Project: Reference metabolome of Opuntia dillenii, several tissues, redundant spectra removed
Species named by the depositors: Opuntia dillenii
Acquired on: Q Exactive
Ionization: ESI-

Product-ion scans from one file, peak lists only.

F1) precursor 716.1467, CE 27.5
mass/charge  height
59.0124  52
61.9870  961
96.9589  44
151.0026  43
160.0157  44
161.0235  40
175.0390  47
243.0293  191
255.0297  113
271.0245  290
299.0195  388
300.0271  271
314.0432  306
315.0509  528
323.0764  98
329.0662  49
653.1504  999
654.1529  202

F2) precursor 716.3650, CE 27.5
mass/charge  height
59.0125  999

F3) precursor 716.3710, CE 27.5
mass/charge  height
61.9870  999

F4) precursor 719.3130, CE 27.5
mass/charge  height
87.0075  76
111.0076  999
173.0083  108

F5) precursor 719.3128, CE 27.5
mass/charge  height
87.0075  69
111.0076  999
173.0083  108

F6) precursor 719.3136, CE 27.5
mass/charge  height
111.0077  999
173.0084  79

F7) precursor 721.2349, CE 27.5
mass/charge  height
57.0333  65
59.0125  999
71.0125  83
83.0124  43
96.9588  58
101.0233  59
125.0234  546
151.0028  88
152.0102  41
153.0185  72
175.0391  76
177.0185  106
178.9978  66
217.0499  49
241.0503  40
285.0403  377
303.0510  377
373.1858  52

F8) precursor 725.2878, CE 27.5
mass/charge  height
58.0046  70
59.0126  879
61.0692  43
71.0125  652
72.9918  65
83.0126  52
85.0283  121
87.0074  54
89.0231  508
95.0125  61
99.0437  60
101.0231  333
113.0234  218
119.0340  223
125.0226  42
151.0600  174
161.0448  65
161.1326  184
173.1050  43
179.0556  102
187.1119  400
201.1271  53
203.1429  46
205.1220  230
229.1222  131
247.1336  42
249.1130  100
309.2715  43
313.1142  291
545.2239  999
546.2269  121
705.4731  43
725.2873  827

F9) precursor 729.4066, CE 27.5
mass/charge  height
59.0125  999
71.0125  111
85.0282  55
101.0232  63
113.0233  45
315.1812  105

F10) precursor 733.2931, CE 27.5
mass/charge  height
59.0125  999
61.9869  113
71.0125  325
73.0280  71
85.0286  161
87.0071  46
89.0231  86
99.0078  44
101.0230  167
113.0234  241
119.0339  54
124.0151  46
125.0229  50
143.0336  58
525.2682  154
526.2730  47
543.2812  543
544.2842  99
561.2888  163
562.2947  41
585.2923  44
603.3021  113

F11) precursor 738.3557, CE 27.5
mass/charge  height
61.9871  999

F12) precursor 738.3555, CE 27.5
mass/charge  height
61.9870  999

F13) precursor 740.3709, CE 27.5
mass/charge  height
61.9870  999

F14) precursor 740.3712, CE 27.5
mass/charge  height
61.9870  999

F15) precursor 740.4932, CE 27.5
mass/charge  height
61.9870  999

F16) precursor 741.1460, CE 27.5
mass/charge  height
61.9871  82
121.0284  999
165.0184  719
357.0617  100
741.1470  56

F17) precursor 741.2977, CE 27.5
mass/charge  height
59.0125  999
71.0125  178
73.0281  45
85.0282  71
89.0232  70
101.0232  128
113.0231  78
161.0445  53
269.1030  83
311.1151  55

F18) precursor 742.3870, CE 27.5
mass/charge  height
61.9870  999

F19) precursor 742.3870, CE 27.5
mass/charge  height
61.9870  999

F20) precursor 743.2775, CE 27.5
mass/charge  height
59.0125  287
61.9871  128
71.0125  217
85.0283  59
89.0231  164
101.0232  128
113.0235  89
119.0339  86
134.0363  615
137.0235  112
149.0599  191
165.0547  43
178.0263  417
179.0550  75
181.1227  41
193.0499  999
225.1126  191
249.1129  64
291.1237  115
369.1552  110
549.2216  84
563.2133  330
743.2769  283

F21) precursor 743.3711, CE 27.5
mass/charge  height
60.9918  149
88.9868  999
89.0232  144

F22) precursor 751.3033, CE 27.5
mass/charge  height
59.0125  999
71.0125  452
73.0282  99
83.0125  66
85.0282  182
87.0074  53
89.0232  147
95.0126  46
99.0074  56
101.0232  207
113.0233  267
125.0233  70
143.0340  43
161.0447  61
399.2396  55
417.2507  44
543.2811  352
544.2818  55
561.2917  659
562.2962  112
579.3024  192
603.3022  188
621.3122  249
622.3190  50

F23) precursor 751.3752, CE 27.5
mass/charge  height
75.0074  999
397.1353  57

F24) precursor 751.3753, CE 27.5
mass/charge  height
75.0075  999
397.1349  69

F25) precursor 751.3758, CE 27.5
mass/charge  height
59.0125  397
71.0125  172
73.0281  49
85.0281  92
89.0234  59
101.0233  91
113.0234  88
545.3331  999
546.3367  147

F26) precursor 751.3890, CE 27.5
mass/charge  height
59.0125  256
61.9870  60
71.0126  113
97.0282  89
101.0233  58
137.0964  54
165.1274  197
193.0838  217
207.0994  161
219.1000  53
221.1156  79
231.0995  73
233.1154  905
234.1184  54
249.1109  148
251.1287  200
261.1109  203
313.1783  46
331.1876  86
349.1992  999
350.2041  134
503.3248  115
545.3342  67
707.4023  61

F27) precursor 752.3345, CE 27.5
mass/charge  height
61.9870  999

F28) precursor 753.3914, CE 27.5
mass/charge  height
75.0074  999
397.1350  60

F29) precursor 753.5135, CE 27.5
mass/charge  height
61.9870  109
72.9918  40
75.0075  999
677.4963  54
693.4915  190

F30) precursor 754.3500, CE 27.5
mass/charge  height
61.9870  999

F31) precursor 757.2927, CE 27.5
mass/charge  height
59.0125  95
71.0126  85
75.0074  114
85.0282  107
99.0077  47
113.0231  133
121.0284  476
249.0615  339
371.0982  999
372.1031  95

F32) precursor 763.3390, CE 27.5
mass/charge  height
59.0125  395
71.0125  227
73.0283  54
85.0282  121
89.0232  49
101.0232  153
113.0232  109
557.2964  999
558.3002  180

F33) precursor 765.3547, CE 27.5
mass/charge  height
60.9917  179
88.9867  999
89.0231  139

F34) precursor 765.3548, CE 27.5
mass/charge  height
60.9918  183
88.9868  999
89.0231  134

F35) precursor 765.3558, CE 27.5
mass/charge  height
57.0333  50
59.0126  762
61.9872  59
71.0126  447
73.0282  121
83.0125  95
85.0283  226
89.0232  113
95.0129  43
99.0077  42
101.0233  247
113.0234  216
473.3126  50
543.3201  75
559.3102  70
617.3536  267
618.3542  45
635.3640  232
721.3652  999
722.3676  185

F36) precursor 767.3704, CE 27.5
mass/charge  height
60.9918  183
88.0027  41
88.9868  999
89.0232  123

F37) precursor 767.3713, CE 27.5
mass/charge  height
59.0126  550
71.0126  208
73.0283  54
85.0283  100
89.0232  82
101.0233  104
113.0234  66
501.3084  43
519.3153  59
561.3281  999
562.3322  136

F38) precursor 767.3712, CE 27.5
mass/charge  height
57.0332  46
59.0126  999
61.9870  95
71.0126  526
72.9919  41
73.0282  134
83.0126  61
85.0283  236
87.0075  42
89.0232  139
95.0126  51
99.0076  50
99.0439  47
101.0233  286
111.0078  50
113.0232  232
119.0338  49
134.0366  50
161.0449  42
193.0498  75
475.3252  54
519.3168  64
543.3145  48
561.3286  694
562.3358  112
619.3706  151
637.3793  140
723.3816  910
724.3836  157

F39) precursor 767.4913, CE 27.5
mass/charge  height
60.9918  171
88.0027  57
88.9868  999
89.0231  106

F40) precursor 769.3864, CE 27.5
mass/charge  height
59.0125  737
61.9869  74
71.0125  662
72.9917  58
73.0281  110
83.0126  81
85.0283  200
87.0075  54
89.0233  283
95.0125  63
96.9587  60
101.0232  290
111.0076  75
113.0234  275
119.0339  100
125.0236  44
129.0184  122
201.1479  49
503.3238  119
521.3311  71
665.3757  999
666.3755  192
683.3850  553
684.3907  74
725.3995  244
726.4015  65
